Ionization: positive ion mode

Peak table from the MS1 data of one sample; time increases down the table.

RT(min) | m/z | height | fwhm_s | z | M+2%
8.05 | 130.010 | 2.1e1 | 18 | - | -
8.06 | 301.241 | 3.5e1 | 6 | - | -
8.08 | 158.006 | 3.7e1 | 4 | - | -
8.08 | 154.992 | 1.3e1 | 4 | - | -
8.09 | 141.962 | 3.9e1 | 4 | - | -
8.11 | 171.994 | 1.8e1 | 7 | - | -
8.12 | 111.524 | 1.4e1 | 3 | - | -
8.13 | 186.952 | 3.9e1 | 7 | - | -
8.14 | 128.954 | 5.5e1 | 32 | - | -
8.14 | 100.512 | 1.5e1 | 6 | - | -
8.15 | 149.022 | 2.4e1 | 3 | - | -
8.19 | 186.957 | 4.4e1 | 12 | - | -
8.23 | 111.986 | 2.3e1 | 19 | - | -
8.23 | 154.986 | 1.8e1 | 7 | - | -
8.24 | 224.149 | 1.2e1 | 3 | - | -
8.26 | 250.167 | 1.5e1 | 5 | - | -
8.26 | 117.962 | 1.3e1 | 4 | - | -
8.28 | 241.877 | 1.2e1 | 3 | - | -
8.30 | 112.019 | 4.3e1 | 30 | - | -
8.31 | 115.967 | 2.2e1 | 16 | - | -
8.32 | 100.513 | 2.0e1 | 10 | - | -
8.32 | 102.016 | 1.2e1 | 5 | - | -
8.33 | 228.187 | 6.3e1 | 3 | - | -
8.34 | 169.976 | 1.7e1 | 5 | - | -
8.35 | 128.955 | 5.0e1 | 8 | - | -
8.35 | 112.962 | 1.4e1 | 3 | - | -
8.35 | 139.988 | 2.3e1 | 5 | - | -
8.36 | 130.969 | 6.9e1 | 41 | - | -
8.36 | 114.974 | 1.3e1 | 8 | - | -
8.37 | 115.972 | 1.8e1 | 5 | - | -
8.38 | 110.022 | 2.8e1 | 39 | - | -
8.40 | 112.020 | 3.8e1 | 5 | - | -
8.41 | 141.965 | 4.8e1 | 6 | - | -
8.42 | 139.989 | 1.6e1 | 4 | - | -
8.44 | 351.203 | 1.2e1 | 4 | - | -
8.46 | 171.993 | 1.2e1 | 4 | - | -
8.48 | 497.271 | 2.9e1 | 4 | - | -
8.48 | 154.987 | 2.2e1 | 3 | - | -
8.48 | 143.962 | 1.7e1 | 5 | - | -
8.50 | 111.523 | 1.5e1 | 3 | - | -
